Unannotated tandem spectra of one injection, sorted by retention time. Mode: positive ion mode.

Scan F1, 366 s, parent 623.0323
125.992 24
175.148 14
191.961 12
203.146 13
206.973 12
269.934 25
287.942 13
289.941 13
290.927 20
292.925 13
329.956 23
331.955 28
333.949 14
351.970 23
393.971 37
395.961 19
413.257 17
413.977 29
415.966 17
416.977 17
420.331 13
437.341 38
438.344 33
455.356 22
455.990 17
456.354 28
457.989 23
473.354 27
474.368 26
475.992 44
477.989 50
540.003 100
541.003 23
558.013 30
621.363 14
623.030 97

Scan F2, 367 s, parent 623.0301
125.993 16
206.974 10
211.038 13
245.936 23
247.931 13
267.939 20
269.931 17
270.981 11
287.947 16
289.940 25
291.940 13
311.941 17
316.942 11
331.952 36
333.952 13
351.957 19
353.963 15
371.971 11
373.967 15
393.973 43
395.974 10
413.982 16
415.971 45
437.337 17
438.345 27
455.347 20
455.989 30
456.357 29
473.361 17
475.989 51
477.986 36
478.965 11
540.008 43
541.013 13
558.017 22
623.033 100

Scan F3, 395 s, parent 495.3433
98.985 4
155.012 14
168.039 8
173.022 10
313.275 100
314.277 5
326.272 16
393.239 18
393.309 5
394.244 5
480.272 12
495.337 8

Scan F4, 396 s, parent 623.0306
155.009 42
182.964 21
186.960 23
188.009 11
234.973 18
245.940 14
246.927 17
254.922 18
267.942 12
270.922 13
274.928 17
287.947 18
288.927 17
288.991 12
289.944 25
290.928 22
329.955 13
331.955 34
332.996 16
333.946 17
351.959 31
352.938 16
393.965 56
396.956 13
415.970 31
455.984 36
457.980 14
469.307 12
475.994 50
476.992 16
477.993 58
540.005 95
540.999 22
558.019 29
559.019 14
623.033 100

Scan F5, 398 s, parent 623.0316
125.988 12
185.954 15
191.959 12
245.941 10
247.935 11
248.926 12
267.943 9
269.939 11
277.217 13
287.946 21
289.942 14
290.929 11
311.949 18
331.955 9
332.948 11
333.949 14
336.957 11
349.969 15
351.956 16
352.945 13
391.979 13
393.973 50
413.981 23
415.971 11
416.968 9
455.987 19
457.976 15
475.992 37
477.986 28
495.988 9
540.006 32
540.068 9
557.261 8
558.014 18
563.308 9
623.033 100

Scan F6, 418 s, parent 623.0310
167.938 17
225.991 17
245.935 17
247.923 15
269.942 15
287.949 14
289.943 24
289.999 19
291.933 22
309.956 24
311.949 14
331.956 42
332.954 17
333.949 28
349.964 15
353.955 13
371.979 16
391.977 12
393.971 29
394.963 16
411.986 13
413.982 13
415.974 48
433.988 11
455.988 36
457.981 15
459.215 17
475.991 49
477.984 37
479.255 16
540.004 100
557.185 14
558.016 31
620.386 11
623.033 68

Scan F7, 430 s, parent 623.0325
136.923 10
165.093 47
242.279 14
393.957 17
427.299 11
427.362 29
445.359 19
475.985 16
477.988 44
539.269 16
540.006 75
558.017 37
623.033 100

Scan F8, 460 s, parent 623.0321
191.964 14
232.983 22
245.940 17
269.941 14
287.942 38
289.941 16
290.009 15
290.931 16
291.940 18
311.943 22
331.952 47
336.955 15
349.965 17
351.958 36
353.959 28
393.965 51
413.977 42
415.973 24
455.989 33
475.990 40
477.984 47
519.995 15
540.007 100
558.017 34
621.158 21
623.031 96

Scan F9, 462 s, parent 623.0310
109.101 11
186.963 13
245.940 22
248.918 12
268.922 17
269.929 15
274.930 14
289.945 20
290.003 14
290.926 17
292.922 14
311.947 15
329.958 23
331.949 28
336.944 15
349.969 13
351.958 22
359.295 20
371.970 11
393.972 38
395.962 14
413.982 23
415.975 17
435.976 17
455.988 63
456.990 14
457.979 39
475.995 34
477.987 17
495.995 16
540.005 65
558.018 13
602.034 12
621.330 12
623.033 100

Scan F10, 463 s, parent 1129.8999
149.133 4
195.138 5
323.274 7
341.285 16
359.296 100
360.299 29
735.593 9
736.595 5
753.604 45
754.607 27
755.609 5

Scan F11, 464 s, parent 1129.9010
149.132 5
195.138 5
249.185 4
323.273 8
341.285 17
359.296 100
360.298 29
735.591 8
753.605 42
754.607 25
755.608 5

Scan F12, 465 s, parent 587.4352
152.005 9
180.103 38
211.041 15
299.135 6
301.155 100
302.159 5
303.168 29
359.290 6
399.289 14
466.234 9

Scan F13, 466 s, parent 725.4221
171.067 14
232.088 5
293.208 6
327.273 5
344.280 8
345.282 6
701.946 5
722.491 5
725.421 100

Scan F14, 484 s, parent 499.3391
202.032 7
481.322 6
499.340 100

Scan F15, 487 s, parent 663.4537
165.128 7
207.171 5
245.226 8
251.062 6
263.239 14
279.233 11
323.257 10
327.167 8
340.151 6
341.152 7
342.134 6
343.161 26
344.161 11
345.177 68
345.226 6
346.179 23
347.174 54
348.178 14
349.172 13
361.170 13
361.271 7
363.187 31
363.285 5
364.193 7
365.185 24
366.185 9
366.298 9
381.197 10
382.199 7
383.196 7
645.434 16
646.448 6
647.437 9
648.445 5
661.454 6
663.455 100

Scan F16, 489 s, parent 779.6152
321.240 9
323.206 6
323.255 44
324.257 10
347.118 4
370.210 4
479.348 100
480.352 45
481.362 7
497.357 6
498.362 7

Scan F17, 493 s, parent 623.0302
123.995 20
151.014 18
159.116 26
168.038 34
274.931 21
289.934 22
290.929 21
309.949 18
329.951 23
331.954 49
333.948 30
351.953 26
353.958 23
373.955 31
393.973 63
395.965 18
413.975 39
415.972 66
416.961 16
455.994 24
457.986 21
475.993 55
477.986 30
540.009 60
558.022 36
623.034 100

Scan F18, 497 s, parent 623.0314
185.954 8
232.931 12
245.938 9
250.915 14
269.943 20
287.949 11
288.927 14
289.950 10
291.938 18
292.923 11
321.246 21
331.952 9
351.954 10
352.013 8
352.940 14
393.974 29
395.965 9
413.979 10
415.976 15
427.331 8
455.992 18
475.993 13
477.985 33
496.017 8
540.004 38
558.016 13
623.031 100

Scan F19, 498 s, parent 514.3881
110.063 7
175.146 5
192.108 6
208.097 8
220.097 5
226.104 13
238.108 11
439.403 7
457.411 5
514.390 100

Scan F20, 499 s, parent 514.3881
135.117 5
226.110 15
227.106 7
237.166 5
238.107 17
422.384 6
514.389 100

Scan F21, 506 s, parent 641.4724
109.101 6
142.026 5
220.036 13
220.061 10
238.043 9
274.067 21
309.285 6
321.242 9
342.246 9
343.222 100
344.225 15
347.172 5
641.475 10

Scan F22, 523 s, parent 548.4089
131.071 22
155.010 4
211.038 5
214.122 5
227.239 9
246.115 5
260.127 12
272.128 8
386.380 7
502.400 4
534.204 3
545.261 3
548.409 100

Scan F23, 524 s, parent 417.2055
121.103 3
159.023 4
161.021 3
165.090 3
175.040 3
186.045 3
215.085 5
295.154 3
297.164 66
298.165 13
299.161 26
300.162 4
325.159 19
327.158 7
343.168 20
344.172 7
345.165 5
399.194 8
401.188 3
417.206 100

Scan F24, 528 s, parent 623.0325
165.092 19
206.969 15
287.947 21
290.925 35
331.950 20
348.282 18
351.963 35
393.971 49
411.987 16
413.979 40
415.974 19
455.983 28
475.992 41
477.989 43
495.992 15
540.010 88
558.011 25
559.012 18
623.029 100

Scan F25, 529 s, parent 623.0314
267.940 24
287.950 48
289.942 29
290.919 35
291.938 42
299.252 20
303.133 26
329.957 28
331.959 25
334.930 21
351.958 44
352.941 18
353.951 22
391.971 30
393.970 55
413.988 22
416.959 27
455.986 28
475.994 31
477.992 88
478.990 18
540.008 77
558.016 43
623.034 100

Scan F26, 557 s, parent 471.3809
180.103 4
469.392 3
471.381 100

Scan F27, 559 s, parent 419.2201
137.003 5
145.010 6
159.025 4
163.019 5
165.034 4
175.038 5
187.050 7
201.068 7
217.095 9
245.117 4
299.179 93
300.182 23
301.178 32
309.074 23
310.080 4
327.175 24
328.175 5
329.177 16
345.185 55
346.188 12
347.184 25
365.141 9
401.209 13
402.211 17
403.208 12
419.222 100

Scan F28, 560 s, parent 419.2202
133.107 7
145.005 14
147.005 5
161.021 4
163.017 7
177.014 5
179.032 4
179.051 9
201.073 8
203.069 5
215.091 4
233.110 6
257.141 4
299.179 86
300.187 13
301.179 26
302.179 7
309.076 47
310.080 10
327.173 16
329.177 8
345.184 31
346.188 9
347.182 16
365.135 14
365.186 4
401.208 14
401.255 4
403.213 5
417.332 4
419.221 100

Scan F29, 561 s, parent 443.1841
165.091 100
166.094 16
277.215 6
295.229 5
424.385 5
425.392 4
441.329 5
441.414 16

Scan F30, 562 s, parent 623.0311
165.939 12
227.927 12
254.924 15
285.960 13
289.940 13
290.004 15
290.924 19
331.960 17
334.948 15
349.959 14
351.182 20
351.963 33
393.968 39
411.983 17
413.977 20
415.971 12
455.988 18
457.972 21
475.998 30
540.005 100
541.010 21
558.028 14
621.420 16
623.031 86

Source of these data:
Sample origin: Homo sapiens
Instrument: maXis
Study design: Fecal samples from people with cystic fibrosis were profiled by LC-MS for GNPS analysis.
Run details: material: feces; clinical group: cystic fibrosis
Study: CF Fecal study
